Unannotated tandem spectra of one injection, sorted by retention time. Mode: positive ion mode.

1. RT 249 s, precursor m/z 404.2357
25-100%: 89.0609 233.0806. 5-25%: 95.0869 97.0664 99.0442 101.0610 105.0346 109.0692 120.0826 121.0998 123.0416 123.0794 126.0225 139.0064 151.0773 166.0849 180.1032 183.0798 189.0436 193.0651 197.0153 231.1393 234.0827 251.0828 259.1336 267.0556 279.1373 303.1158.

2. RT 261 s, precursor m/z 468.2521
25-100%: 344.1743. 5-25%: 110.0718 156.0770 180.1028 267.1215 285.1598 343.1666 345.1762 466.2972 468.2519. 0-5%: 89.0595 107.0861 123.0415 209.0792 251.0874 254.1363 286.1660 337.2530.

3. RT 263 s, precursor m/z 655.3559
25-100%: 655.3542. 5-25%: 89.0613 133.0870 301.1556 303.1362 341.1498 429.1690 447.1784 652.3453 652.8477 653.3450. 0-5%: 177.1139 257.1275 261.1302 287.1505 304.1408 305.1577 328.1432 349.1853 393.2121 430.1686 431.1832 437.2377 481.2655 516.2373 525.2870 534.2481 653.8492.

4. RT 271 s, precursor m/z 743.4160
25-100%: 743.4072. 5-25%: 89.0608 133.0869 740.3981 740.8972. 0-5%: 87.0449 111.0455 131.0717 137.0612 177.1129 209.0807 283.1776 287.1535 305.1567 341.1567 349.1858 375.2035 393.2116 419.2240 437.2391 438.2393 481.2600 482.2693 525.2885 569.3186 613.3411 741.4006 741.8955.

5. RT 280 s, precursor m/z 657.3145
25-100%: 193.1331 301.1556 303.1378 345.1459 346.1501 429.1710 431.1850 447.1761 516.2363 534.2480 639.2972 657.3154. 5-25%: 124.0759 197.0797 223.0935 287.1366 302.1612 304.1370 329.1499 339.1463 413.1745 430.1738 448.1896 480.2212 499.2231 517.2347 535.2482 655.3049.

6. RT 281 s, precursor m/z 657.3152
25-100%: 301.1550 303.1365 345.1461 429.1667 431.1830 447.1784 516.2356 534.2468 657.3155. 5-25%: 124.0766 193.1343 287.1445 302.1599 304.1399 305.1516 321.1454 341.1621 342.1189 413.1774 430.1743 432.1854 448.1804 456.2124 498.2226 499.2224 517.2362 535.2482 639.3010.

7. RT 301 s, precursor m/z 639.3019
25-100%: 301.1546 429.1654 430.1679 431.1802. 5-25%: 206.0820 302.1577 303.1342 328.1421 329.1494 385.1755 401.1699 413.1706 432.1817 516.2330 517.2254 639.3011. 0-5%: 124.0760 162.0902 177.1114 209.0776 289.1531 303.1644 321.1455 330.1566 339.1548 371.1617 411.1536 498.2227.

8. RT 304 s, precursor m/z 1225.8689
25-100%: 355.2634 373.2744 374.2761. 5-25%: 356.2659 357.2697 391.2840 392.2863 799.5725 817.5754 818.5839. 0-5%: 375.2791 800.5717.

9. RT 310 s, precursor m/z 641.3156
25-100%: 180.1014 301.1533 303.1697 308.1128 398.2066 429.1659 516.2349. 5-25%: 124.0775 181.1057 206.0830 207.0862 208.0964 209.0772 280.1176 290.1028 304.1766 309.1167 319.2266 328.1412 329.1513 393.1635 399.2094 413.1706 430.1687 431.1795 456.2107 498.2203 639.2972.

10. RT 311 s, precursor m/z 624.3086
25-100%: 622.0272. 5-25%: 540.0044. 0-5%: 301.1548 468.2125 477.9884 558.0153.

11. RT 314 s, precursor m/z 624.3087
25-100%: 622.0271. 5-25%: 468.2119 540.0038. 0-5%: 301.1541 414.1768 477.9878 558.0153 605.2938.

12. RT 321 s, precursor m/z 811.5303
25-100%: 335.2357 353.2463 354.2495 369.2411 371.2563 389.2668. 5-25%: 245.1526 271.1685 317.2256 336.2391 351.2306 370.2444 372.2597 387.2514 390.2702. 0-5%: 253.1579 272.1720 388.2547.

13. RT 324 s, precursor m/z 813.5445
25-100%: 335.2360 353.2450 371.2571 389.2658. 5-25%: 243.1397 245.1516 271.1682 317.2246 336.2377 351.2298 354.2490 369.2409 370.2466 372.2590 387.2500 390.2700 405.2619 407.2768. 0-5%: 133.0862 253.1592 285.1841 352.2334 355.2535 373.2660 388.2543.

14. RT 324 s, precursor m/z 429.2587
25-100%: 427.2434 429.2589. 5-25%: 123.0413 123.0792 137.0962 139.0751 147.1135 149.0952 181.0830 195.0963 197.0760 209.0816 353.2416. 0-5%: 101.0612 111.0808 123.1188 125.0959 131.0901 161.0965 165.0537 185.1323 253.1469 267.1169 311.1426 313.2149 335.2306 354.2525 395.2928.

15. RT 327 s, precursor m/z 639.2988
25-100%: 301.1533 429.1626. 5-25%: 302.1573 303.1346 329.1485 401.1722 413.1707 430.1675 431.1779 639.2933. 0-5%: 89.0594 123.0798 124.0781 133.0839 177.1104 321.1428 328.1361 339.1533 371.1577 432.1818 516.2288.

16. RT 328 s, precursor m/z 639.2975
25-100%: 301.1535 431.1774. 5-25%: 123.0410 124.0786 133.0852 177.1135 209.0766 302.1564 429.1645 430.1697 432.1845 639.2975. 0-5%: 179.1032 209.1301 237.1089 303.1392 321.1345 323.1434 325.1552 328.1405 329.1494 330.1482 339.1489 383.1618 411.1494 413.1624.

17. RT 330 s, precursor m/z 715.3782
25-100%: 216.0949. 5-25%: 86.0955 110.0691 124.0780 133.0820 137.0546 144.0770 159.0885 168.1055 169.0842 177.1123 181.0575 195.0938 197.0771 199.0727 209.0803 217.0956 237.1049 252.1313 329.1777 341.1516 367.1729 369.1906 383.1613 397.1839 415.1843 713.3173 715.3740.

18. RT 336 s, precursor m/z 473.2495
25-100%: 357.2744 358.2783. 5-25%: 135.1150 147.1155 149.1310 161.1308 163.1465 175.1461 195.1352 247.1667 275.1977. 0-5%: 95.0858 121.0995 133.0999 181.1202 189.1644 193.1205 201.1610 207.1356 215.1773 221.1509 243.2082 289.2117.

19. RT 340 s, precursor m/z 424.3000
25-100%: 353.2452 355.2575 371.2537. 5-25%: 99.0441 109.0987 123.0789 137.0565 137.0944 159.1143 181.0808 195.0995 209.0785 213.1606 235.1260 237.1062 239.1764 245.1485 251.1245 254.2014 261.1844 267.1138 277.1367 295.1559 335.2353 337.2459 356.2613 372.2599 373.2714.

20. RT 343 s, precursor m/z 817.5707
25-100%: 355.2588 373.2687. 5-25%: 123.0410 123.0783 139.0741 163.0674 171.0990 181.0818 195.0975 197.0762 207.0963 209.0750 211.0925 237.1118 255.1169 269.1360 283.1075 337.1583 356.2648 371.1645 371.2569 374.2704 403.1862 411.1891 415.1879 443.2187 487.1898 815.3873.

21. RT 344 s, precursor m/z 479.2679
25-100%: 123.0536 286.2111 302.2076 347.2290. 5-25%: 97.0648 101.0574 107.0838 111.0781 113.0578 123.0794 125.0575 139.0050 157.0169 162.0516 163.0677 167.0706 181.0800 193.0812 209.0736 237.1091 255.1177 258.2218 284.2014 287.2128 304.2242 305.2291 330.2013 331.2026.

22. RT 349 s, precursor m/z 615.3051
25-100%: 202.0815 313.1485 325.1492 615.3072. 5-25%: 123.0401 123.0781 137.0549 146.0554 180.0996 181.0806 195.0987 197.0741 203.0857 209.0758 237.1073 255.1156 281.1606 295.1453 309.1325 314.1520 326.1520 329.1537 341.1557 351.1737 367.1611 490.2252 613.3082. 0-5%: 193.0811.

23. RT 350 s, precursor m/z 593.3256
25-100%: 180.0999 303.1669. 5-25%: 124.0740 181.1032 304.1696 343.1616 344.1660 468.2430.

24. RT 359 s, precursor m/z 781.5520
25-100%: 355.2590 391.2799 392.2827. 5-25%: 151.1092 181.0822 337.2491 338.2520 356.2627 373.2691 374.2713 393.2873. 0-5%: 113.0590 123.0780 137.0539 137.0952 145.0981 159.1160 179.1068 193.0820 197.0753 207.1362 247.1696 251.1187 267.1159 319.2448 357.2661 381.1865 779.4044.

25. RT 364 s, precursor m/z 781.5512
25-100%: 337.2490 355.2590 356.2624 373.2690 391.2793. 5-25%: 338.2520 374.2726 392.2827. 0-5%: 319.2390 357.2653 375.2765.

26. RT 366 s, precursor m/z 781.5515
25-100%: 355.2595 373.2693 391.2810. 5-25%: 97.0637 99.0453 115.0754 123.0413 123.0793 137.0562 139.0709 181.0816 195.0983 209.0780 211.0908 237.1070 255.1161 265.1022 271.1163 281.1385 295.1475 311.1467 323.1438 337.2495 356.2644 369.1814 392.2856 477.2222 779.3967.

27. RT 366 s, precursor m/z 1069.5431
25-100%: 423.3595 424.3595. 5-25%: 123.0787 127.0364 129.0554 135.1141 137.0570 145.0476 146.0533 147.0638 189.1588 211.0926 217.1944 229.1933 237.1049 241.0737 285.1193 309.1238 365.3109 405.3489 406.3487 441.3628 567.3952 568.3948 581.3755 599.3846 600.3946 1067.5437.

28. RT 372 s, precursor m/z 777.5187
25-100%: 353.2435 371.2536 389.2642 390.2676. 5-25%: 335.2329 336.2353 354.2460 355.2562 372.2593 373.2666 391.2723. 0-5%: 317.2228 407.2722.

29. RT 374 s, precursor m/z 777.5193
25-100%: 335.2322 353.2429 371.2529 389.2638 390.2678. 5-25%: 137.0558 195.0972 197.0766 209.0757 336.2380 354.2493 372.2568 391.2703 407.2711 437.1880. 0-5%: 97.0650 123.0408 123.0772 159.1160 181.0807 237.1082 243.1705 255.1168 311.1414 317.2226 355.2527 373.2638 459.2133.

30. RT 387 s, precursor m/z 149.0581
25-100%: 77.0384 105.0336. 5-25%: 81.0326 95.0483 106.0369 149.0571.

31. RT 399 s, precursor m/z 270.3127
25-100%: 186.2197 270.3127. 0-5%: 93.0673 95.0842 97.0631 101.0606 103.1299 107.0842 109.0639 109.1004 113.0569 121.0980 123.0794 123.1155 129.0691 135.0808 137.0251 137.0975 139.1120 149.0979 151.1116 165.0948 169.0849 172.9893 184.2036 187.2221 197.0721 210.0787.

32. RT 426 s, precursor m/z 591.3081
25-100%: 180.1005 301.1522. 5-25%: 123.0402 299.1367 302.1548 303.1661 466.2318. 0-5%: 97.0642 123.0796 195.0990 237.1089 304.1689 329.1551.

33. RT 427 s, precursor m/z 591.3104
25-100%: 180.1004 301.1516. 5-25%: 302.1541 303.1672 466.2299. 0-5%: 123.0401 124.0747 181.1026 299.1357 304.1701 467.2341.

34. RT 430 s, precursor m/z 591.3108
25-100%: 180.1001 301.1520. 5-25%: 302.1550 303.1666 466.2293. 0-5%: 181.1028 299.1349 304.1692 467.2321.

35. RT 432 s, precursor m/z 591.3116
25-100%: 180.1002 301.1519. 5-25%: 302.1555 303.1662 466.2287. 0-5%: 181.1033 299.1355 304.1690 467.2325.

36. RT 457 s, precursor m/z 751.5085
25-100%: 751.5107. 0-5%: 97.0636 123.0399 137.0550 139.0737 179.0663 181.0817 193.0809 195.0971 205.0834 209.0755 211.0925 223.0932 235.0937 237.1082 253.1004 255.1205 265.1005 295.1472 311.1424 323.1453 327.1404 329.1548 411.1945 437.2128 441.2052 443.2238 749.4311.

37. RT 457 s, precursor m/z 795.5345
25-100%: 795.5346. 0-5%: 97.0635 101.0588 123.0409 123.0797 137.0564 193.0811 197.0768 209.0780 211.0907 237.1068 249.1070 255.1189 267.1164 293.1395 295.1131 295.1499 307.1539 309.1660 329.1538 351.1709 357.1448 379.1682 397.1813 401.1695 403.1818 415.1873 439.1965.

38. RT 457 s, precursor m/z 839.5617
25-100%: 839.5603. 0-5%: 97.0645 99.0446 113.0589 123.0411 123.0802 133.0883 137.0549 179.0674 179.1033 181.0799 197.0760 209.0799 237.1087 239.1228 251.1245 255.1211 267.1185 293.1319 295.1528 297.1248 323.1421 351.1730 369.1833 399.1953 483.2525 837.4222 837.4774.

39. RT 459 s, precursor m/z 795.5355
25-100%: 795.5350. 0-5%: 123.0404 123.0800 133.0856 137.0578 179.0679 179.1069 181.0822 193.0806 195.0960 197.0751 197.1132 209.0776 211.0932 223.0938 237.1078 239.0854 251.1213 253.1366 255.1207 267.1144 283.1112 295.1523 309.1653 311.1447 367.1732 459.2142 793.3965.

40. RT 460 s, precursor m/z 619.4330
25-100%: 539.9999 619.4330. 5-25%: 393.9675 455.9832 475.9893 477.9841 558.0129. 0-5%: 123.0413 137.0571 197.0765 269.9349 289.9406 290.9256 291.9392 311.9448 329.9588 331.9495 333.9494 351.9600 353.9560 373.9580 395.9642 413.9730 415.9703 457.9783 541.0037 559.0140.

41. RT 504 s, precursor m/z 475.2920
25-100%: 251.0444 307.1075 363.1680. 5-25%: 97.0632 99.0430 109.0996 111.0786 123.0412 123.0794 137.0561 137.0944 138.0636 147.1156 153.0922 165.0909 181.0805 193.0816 197.0765 209.0777 237.1071 252.0457 269.1324 308.1114 364.1716 365.1790 375.2768 473.3584. 0-5%: 118.0848.

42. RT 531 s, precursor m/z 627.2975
25-100%: 99.0435 123.0411 123.0803 137.0564 181.0815 193.0818 195.0992 197.0777 209.0770 237.1056 251.1220 255.1172 297.1287 311.1427 323.1462 325.1590 329.1535 341.1537 369.1850 624.0298. 5-25%: 121.0617 169.0842 211.0920 253.1044 267.1166 327.1385 351.1766 542.0012.

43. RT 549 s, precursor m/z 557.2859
25-100%: 123.0417 123.0785 179.0668 179.1039 181.0822 195.0976 197.0772 209.0770 223.0937 235.1301 237.1083 251.1243 253.1056 255.1167 267.1175 283.1137 295.1137 295.1493 311.1453 329.1551 341.1532. 5-25%: 137.0577 139.0733 193.0817 253.1367 281.1355 309.1636 555.2692.

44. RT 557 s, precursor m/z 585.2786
25-100%: 299.1372. 5-25%: 123.0413 123.0798 181.0822 195.0985 197.0773 209.0768 223.0937 237.1078 251.1242 255.1192 265.1043 267.1195 295.1129 295.1500 300.1408 301.1496 311.1469 313.1560 323.1459 325.1563 327.1410 329.1554 339.1385 341.1541. 0-5%: 177.1257 193.0807 239.1221.

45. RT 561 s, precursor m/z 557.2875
25-100%: 113.0588 123.0405 123.0800 137.0572 137.0942 139.0730 179.1042 181.0828 195.0972 197.0755 209.0762 223.0930 237.1085 251.1238 253.1057 255.1179 271.1114 277.1385 293.1351 295.1115 295.1498 311.1461 329.1576 555.2704 557.2863. 5-25%: 193.0833 235.1310 313.1564.

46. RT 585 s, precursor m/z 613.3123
25-100%: 123.0410 123.0796 137.0564 179.0674 181.0820 183.0611 193.0830 195.0975 197.0762 209.0775 221.1147 237.1094 251.1252 253.1046 253.1409 255.1192 293.1328 295.1515 309.1298 309.1662 311.1470 313.1613 323.1436 329.1549 341.1541 367.1717 611.3364 613.3168.

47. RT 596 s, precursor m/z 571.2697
25-100%: 97.0645 123.0420 123.0816 123.1158 137.0570 139.0749 165.0895 177.0881 179.1040 181.0829 193.0830 195.0993 197.0779 209.0780 235.1312 237.1087 251.1226 253.1385 255.1207 295.1502 297.1294 309.1283 309.1676 311.1478 313.1589 323.1454 329.1558 569.2918.

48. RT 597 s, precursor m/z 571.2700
25-100%: 113.0594 123.0413 137.0568 139.0744 181.0842 183.0615 193.0838 195.1002 197.0764 209.0774 211.0947 223.0955 237.1087 255.1188 267.1173 295.1494 309.1299 311.1457 325.1606 329.1559 569.2829. 5-25%: 251.1239 253.1040 281.1347 295.1124 297.1243 309.1644 313.1613.

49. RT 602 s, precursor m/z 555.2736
25-100%: 97.0635 113.0591 123.0416 123.0800 137.0566 163.0710 177.0879 179.0681 179.1048 181.0838 193.0862 195.0982 197.0774 209.0778 221.1126 223.0920 235.1288 237.1085 251.1257 253.1008 255.1193 267.1199 295.1127 295.1497 309.1653 311.1443 553.2596 555.2762.

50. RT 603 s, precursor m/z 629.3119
25-100%: 123.0415 123.0799 137.0567 179.1060 181.0820 183.0607 193.0824 195.0989 197.0785 209.0769 221.1162 235.1297 237.1091 251.1262 253.1030 255.1201 267.1216 295.1512 311.1443 313.1599 323.1455 327.1394 329.1559 341.1575 369.1854 385.1808 629.3098. 5-25%: 165.0500.

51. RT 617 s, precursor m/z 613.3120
25-100%: 99.0438 123.0412 123.0798 137.0568 164.0818 179.0700 181.0828 193.0828 195.0987 209.0784 223.0952 237.1088 251.1243 253.1041 253.1389 255.1193 267.1203 295.1503 309.1317 311.1440 313.1598 323.1454 325.1607 329.1544 341.1545 369.1850 611.2957 611.3386.

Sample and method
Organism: Homo sapiens
Instrument: maXis
Study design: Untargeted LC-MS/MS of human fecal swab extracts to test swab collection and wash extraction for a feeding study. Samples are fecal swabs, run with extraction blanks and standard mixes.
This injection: extract: 90% ethanol, resuspended in 50% methanol; material: feces (swab extract); method: C18 RP-UHPLC, positive ESI, Bruker maXis Impact HD
Title: feeding study
Repository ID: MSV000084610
